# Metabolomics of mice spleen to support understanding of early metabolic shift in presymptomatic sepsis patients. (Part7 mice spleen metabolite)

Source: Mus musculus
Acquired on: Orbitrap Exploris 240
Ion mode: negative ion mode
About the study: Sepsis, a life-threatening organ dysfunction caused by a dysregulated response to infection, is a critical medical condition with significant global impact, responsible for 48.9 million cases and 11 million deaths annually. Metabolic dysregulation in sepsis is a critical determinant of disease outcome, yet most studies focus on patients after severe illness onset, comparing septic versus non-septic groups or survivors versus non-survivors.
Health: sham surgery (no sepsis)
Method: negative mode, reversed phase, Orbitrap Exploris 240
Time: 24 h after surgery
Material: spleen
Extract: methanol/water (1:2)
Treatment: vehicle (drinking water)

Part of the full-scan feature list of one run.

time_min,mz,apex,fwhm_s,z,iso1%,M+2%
13.15,219.951,1.1e5,8,-,-,-
13.18,304.915,5.6e4,7,-,-,-
13.33,191.932,5.8e4,26,-,-,-
13.45,219.951,1.3e5,20,-,-,-
13.45,235.827,5.8e4,21,-,-,-
13.45,131.944,5.7e4,98,-,-,-
13.60,462.878,7.3e4,21,-,-,-
13.61,219.951,9.7e4,3,-,-,-
13.71,219.951,1.2e5,7,-,-,-
13.72,123.902,2.7e5,76,-,-,-
13.72,223.951,5.1e4,37,-,-,-
13.74,132.868,2.7e5,149,-,-,-
13.79,219.950,9.7e4,5,-,-,-
13.79,149.004,5.1e4,74,-,-,-
13.81,496.790,5.1e4,103,-,-,-
13.82,222.950,1.2e5,61,-,-,-
13.84,219.951,1.1e5,5,-,-,-
13.85,304.915,5.9e4,18,-,-,-
13.85,142.929,5.1e4,67,-,-,-
13.91,257.919,5.4e4,36,-,-,-
13.91,270.971,5.1e4,51,-,-,-
13.93,219.951,1.3e5,12,-,-,-
13.96,227.901,5.7e4,114,-,-,-
14.00,223.902,1.3e5,59,-,-,-
14.00,175.962,6.3e4,32,-,-,-
14.19,462.878,7.9e4,26,-,-,-
14.20,304.915,5.1e4,14,-,-,-
14.28,200.859,2.2e5,3,-,-,-
14.28,241.914,1.4e5,8,-,-,-
14.28,312.836,1.0e5,3,-,-,-
14.28,136.892,8.0e4,6,-,-,-
14.28,165.894,6.5e4,21,-,-,-
14.28,197.924,6.3e4,16,-,-,-
14.28,225.799,5.5e4,12,-,-,-
14.28,199.851,5.1e4,11,-,-,-
14.29,123.902,2.4e5,49,-,-,-
14.29,212.921,5.8e4,32,-,-,-
14.30,223.902,1.5e5,16,-,-,-
14.30,610.810,5.2e4,42,-,-,-
14.32,507.876,5.3e4,91,-,-,-
14.39,383.190,1.2e5,12,1,34,-
14.39,456.132,9.8e4,14,-,-,-
14.39,633.167,6.9e4,12,-,-,-
14.39,404.161,5.5e4,10,-,-,-
14.40,440.156,7.9e4,11,-,-,-
14.40,426.172,6.5e4,12,-,-,-
14.41,454.135,1.6e5,16,-,-,-
14.41,450.184,1.3e5,14,-,-,-
14.41,219.951,1.2e5,22,-,-,-
14.41,487.170,7.7e4,11,-,-,-
14.42,474.193,3.4e5,13,1,29,-
14.42,470.198,8.5e4,11,-,-,-
14.43,464.164,2.3e5,13,1,20,28
14.43,425.170,2.0e5,13,-,-,-
14.43,460.213,1.7e5,13,1,33,-
14.43,402.164,1.2e5,12,1,24,-
14.43,712.459,7.7e4,9,-,-,-
14.44,473.190,7.2e4,14,-,-,-
14.44,575.125,6.4e4,11,-,-,-
14.44,445.239,5.5e4,14,-,-,-
14.45,444.106,7.1e4,12,-,-,-
14.50,223.902,1.4e5,10,-,-,-
14.51,446.103,6.3e4,14,-,-,-
14.54,462.878,7.8e4,14,-,-,-
14.54,304.915,5.3e4,6,-,-,-
14.66,223.901,1.1e5,4,-,-,-
14.77,297.864,5.4e4,5,-,-,-
14.94,200.859,2.4e5,3,-,-,-
